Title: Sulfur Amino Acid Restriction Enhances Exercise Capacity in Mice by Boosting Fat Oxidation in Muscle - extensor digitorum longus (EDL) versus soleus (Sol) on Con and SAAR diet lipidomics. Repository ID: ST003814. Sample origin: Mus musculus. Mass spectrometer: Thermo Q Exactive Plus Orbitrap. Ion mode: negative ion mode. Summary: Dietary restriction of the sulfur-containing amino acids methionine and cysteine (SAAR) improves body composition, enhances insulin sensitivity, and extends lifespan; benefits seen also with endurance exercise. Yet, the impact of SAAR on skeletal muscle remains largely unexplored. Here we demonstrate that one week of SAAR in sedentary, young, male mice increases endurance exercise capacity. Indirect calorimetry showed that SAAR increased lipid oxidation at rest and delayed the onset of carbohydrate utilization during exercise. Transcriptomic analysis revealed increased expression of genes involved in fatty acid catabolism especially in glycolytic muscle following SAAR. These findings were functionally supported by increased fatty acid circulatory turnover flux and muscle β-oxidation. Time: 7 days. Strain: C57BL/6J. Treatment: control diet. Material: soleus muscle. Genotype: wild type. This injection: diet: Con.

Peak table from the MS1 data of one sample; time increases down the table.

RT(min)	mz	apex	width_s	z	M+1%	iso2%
7.13	569.370	1.3e5	54	-	-	-
7.13	761.398	1.3e5	10	-	-	-
7.13	379.177	1.0e5	15	-	-	-
7.15	417.226	7.5e5	11	1	28	-
7.15	220.147	7.4e5	15	-	-	-
7.15	500.058	5.4e5	13	-	-	-
7.15	309.154	3.5e5	11	-	-	-
7.15	411.276	3.2e5	56	-	-	-
7.15	457.318	3.0e5	46	-	-	-
7.15	671.454	2.8e5	7	-	-	-
7.15	317.176	2.8e5	77	-	-	-
7.15	389.161	2.6e5	11	-	-	-
7.15	211.053	2.6e5	10	-	-	-
7.15	497.313	2.5e5	52	-	-	-
7.15	373.260	2.5e5	15	-	-	-
7.15	431.221	2.4e5	8	-	-	-
7.15	559.331	2.4e5	7	-	-	-
7.15	535.311	2.4e5	45	-	-	-
7.15	525.343	2.3e5	64	-	-	-
7.15	343.260	2.0e5	11	-	-	-
7.15	254.119	1.8e5	8	-	-	-
7.15	689.375	1.6e5	21	-	-	-
7.15	437.291	1.6e5	47	-	-	-
7.15	609.347	1.4e5	13	-	-	-
7.15	722.369	1.4e5	14	-	-	-
7.15	305.140	1.3e5	11	-	-	-
7.15	426.295	1.1e5	54	-	-	-
7.15	594.277	1.0e5	8	-	-	-
7.18	291.160	9.2e5	15	1	19	-
7.18	337.202	7.3e5	15	1	23	-
7.18	501.271	5.1e5	10	-	-	-
7.18	235.134	4.9e5	28	-	-	-
7.18	207.103	4.4e5	22	-	-	-
7.18	381.265	3.6e5	64	-	-	-
7.18	591.427	2.9e5	7	-	-	-
7.18	457.200	2.6e5	6	-	-	-
7.18	423.276	2.1e5	47	-	-	-
7.18	201.150	1.9e5	36	-	-	-
7.18	409.260	1.8e5	52	-	-	-
7.18	375.218	1.7e5	53	-	-	-
7.18	404.150	1.5e5	14	-	-	-
7.18	437.255	1.5e5	39	-	-	-
7.18	495.296	1.4e5	54	-	-	-
7.18	350.126	1.4e5	17	-	-	-
7.18	377.086	1.4e5	178	-	-	-
7.18	501.344	1.4e5	35	-	-	-
7.18	599.344	1.3e5	21	-	-	-
7.18	543.354	1.3e5	53	-	-	-
7.18	479.301	1.3e5	39	-	-	-
7.18	397.200	1.2e5	7	-	-	-
7.18	603.337	1.1e5	18	-	-	-
7.18	585.365	1.1e5	32	-	-	-
7.20	341.176	7.9e5	10	-	-	-
7.20	329.234	7.6e5	38	1	23	-
7.20	319.192	6.0e5	36	1	22	-
7.20	281.140	4.4e5	11	-	-	-
7.20	347.151	3.7e5	14	-	-	-
7.20	379.156	2.2e5	14	-	-	-
7.20	363.218	1.7e5	63	-	-	-
7.20	361.203	1.6e5	35	-	-	-
7.20	239.075	1.3e5	6	-	-	-
7.20	343.132	1.3e5	13	-	-	-
7.20	377.197	1.3e5	15	-	-	-
7.20	537.343	1.2e5	27	-	-	-
7.20	300.255	1.2e5	14	-	-	-
7.20	366.201	1.2e5	18	-	-	-
7.20	509.312	1.1e5	25	-	-	-
7.20	553.339	1.1e5	31	-	-	-
7.22	309.207	7.8e5	33	1	18	-
7.22	249.186	5.9e5	13	-	-	-
7.22	289.145	4.1e5	29	-	-	-
7.22	379.202	2.3e5	7	-	-	-
7.22	467.302	2.2e5	67	-	-	-
7.22	445.200	1.9e5	10	-	-	-
7.22	557.370	1.2e5	50	-	-	-
7.25	455.302	4.1e5	39	1	31	-
7.25	499.328	3.5e5	38	-	-	-
7.25	367.177	2.8e5	11	-	-	-
7.25	347.244	2.7e5	20	-	-	-
7.25	395.280	2.6e5	57	-	-	-
7.25	495.333	1.9e5	47	-	-	-
7.27	459.231	4.0e5	11	1	24	-
7.27	471.333	2.4e5	61	-	-	-
7.27	539.359	1.8e5	56	-	-	-
7.27	467.244	1.7e5	7	-	-	-
7.27	401.291	1.4e5	47	-	-	-
7.27	451.307	1.2e5	67	-	-	-
7.29	469.317	3.2e5	50	-	-	-
7.29	511.328	2.0e5	50	-	-	-
7.29	496.046	1.9e5	14	-	-	-
7.29	373.215	1.5e5	18	-	-	-
7.29	431.338	1.3e5	7	-	-	-
7.29	583.348	1.1e5	24	-	-	-
7.29	705.407	1.1e5	10	-	-	-
7.29	345.228	1.1e5	13	-	-	-
7.32	369.265	9.4e5	22	1	23	-
7.32	343.249	8.2e5	21	1	20	-
7.32	363.114	6.9e5	8	1	21	63
7.32	369.183	2.7e5	21	-	-	-
7.32	494.049	2.2e5	18	-	-	-
7.32	419.243	2.0e5	21	-	-	-
7.32	415.211	1.8e5	24	-	-	-
7.32	390.133	1.3e5	6	-	-	-
7.34	427.307	5.4e5	32	1	27	-
7.34	343.192	4.5e5	10	1	21	-
7.34	329.270	3.5e5	14	-	-	-
7.34	263.129	2.9e5	25	-	-	-
7.34	701.333	2.7e5	11	1	43	-
7.34	235.098	2.4e5	10	-	-	-
7.34	454.317	2.4e5	7	-	-	-
7.34	617.356	1.6e5	32	-	-	-
7.34	323.169	1.4e5	24	-	-	-
7.34	278.148	1.2e5	10	-	-	-
7.36	425.291	4.1e5	57	-	-	-
7.36	403.153	3.2e5	8	-	-	-
7.36	305.176	3.0e5	49	-	-	-
7.36	379.109	2.8e5	8	-	-	-
7.36	529.305	2.8e5	13	-	-	-
7.36	513.344	2.3e5	52	-	-	-
7.36	527.359	2.1e5	59	-	-	-
7.36	583.385	1.2e5	53	-	-	-
7.36	495.216	1.1e5	10	-	-	-
7.39	345.207	9.1e5	10	1	24	-
7.39	357.265	7.0e5	14	1	22	-
7.39	343.213	4.7e5	75	1	24	-
7.39	245.095	1.9e5	10	-	-	-
7.39	381.106	1.5e5	6	-	-	-
7.39	450.359	1.5e5	8	-	-	-
7.39	369.127	1.2e5	11	-	-	-
7.39	463.255	1.1e5	6	-	-	-
7.41	413.291	8.1e5	21	1	25	-
7.41	397.227	7.3e5	11	1	21	-
7.41	441.253	4.8e5	11	1	26	-
7.41	485.279	3.9e5	11	-	-	-
7.41	299.027	3.0e5	8	-	-	-
7.41	481.317	2.6e5	54	-	-	-
7.41	341.270	2.5e5	25	-	-	-
7.41	489.249	2.4e5	13	-	-	-
7.41	327.161	2.1e5	17	-	-	-
7.41	359.048	2.0e5	8	-	-	-
7.41	492.034	1.9e5	18	-	-	-
7.41	407.244	1.5e5	49	-	-	-
7.41	298.047	1.2e5	7	-	-	-
7.41	386.328	1.2e5	6	-	-	-
7.41	413.196	1.1e5	15	-	-	-
7.41	343.285	1.1e5	10	-	-	-
7.41	205.160	1.1e5	6	-	-	-
7.43	297.047	8.7e5	10	-	-	-
7.43	251.129	4.8e5	13	-	-	-
7.43	503.230	2.0e5	11	-	-	-
7.43	314.078	1.9e5	8	-	-	-
7.43	234.126	1.7e5	7	-	-	-
7.43	415.307	1.7e5	29	-	-	-
7.43	293.162	1.7e5	7	-	-	-
7.43	494.030	1.6e5	13	-	-	-
7.43	315.075	1.6e5	7	-	-	-
7.43	487.328	1.4e5	46	-	-	-
7.43	299.044	1.2e5	8	-	-	-
7.43	347.200	1.2e5	28	-	-	-
7.43	433.236	1.1e5	11	-	-	-
7.46	393.172	3.7e5	17	-	-	-
7.46	430.317	2.3e5	8	-	-	-
7.46	401.231	1.8e5	11	-	-	-
7.46	407.280	1.7e5	33	-	-	-
7.46	509.348	1.4e5	67	-	-	-
7.48	409.296	5.3e5	22	1	24	-
7.48	441.322	4.5e5	47	1	39	-
7.48	761.392	2.6e5	11	1	52	-
7.48	391.286	1.7e5	13	-	-	-
7.48	571.349	1.1e5	20	-	-	-
7.50	329.176	8.4e5	15	1	20	-
7.50	232.111	4.5e5	10	-	-	-
7.50	233.119	2.9e5	13	-	-	-
7.50	343.155	2.2e5	7	-	-	-
7.50	337.166	2.0e5	11	-	-	-
7.50	347.223	1.7e5	81	-	-	-
7.50	460.234	1.4e5	14	-	-	-
7.50	221.118	1.3e5	22	-	-	-
7.50	205.123	1.2e5	20	-	-	-
7.50	287.202	1.2e5	22	-	-	-
7.50	223.171	1.1e5	13	-	-	-
7.53	273.150	3.1e5	10	-	-	-
7.53	341.212	2.8e5	11	-	-	-
7.53	232.098	2.1e5	10	-	-	-
7.53	283.171	1.8e5	8	-	-	-
7.53	403.225	1.1e5	11	-	-	-
7.53	421.296	1.1e5	22	-	-	-
7.53	519.296	1.1e5	14	-	-	-
7.55	223.134	6.8e5	11	1	14	-
7.55	483.333	5.2e5	27	1	28	-
7.55	480.333	2.0e5	8	-	-	-
7.55	465.322	1.5e5	63	-	-	-
7.55	319.156	1.5e5	14	-	-	-
7.55	451.270	1.3e5	39	-	-	-
7.57	343.228	9.4e5	10	1	24	-
7.57	433.141	7.9e5	29	1	27	-
7.57	231.139	7.4e5	10	-	-	-
7.57	277.217	5.6e5	11	1	21	-
7.57	215.165	5.4e5	14	-	-	-
7.57	475.262	5.1e5	10	1	29	-
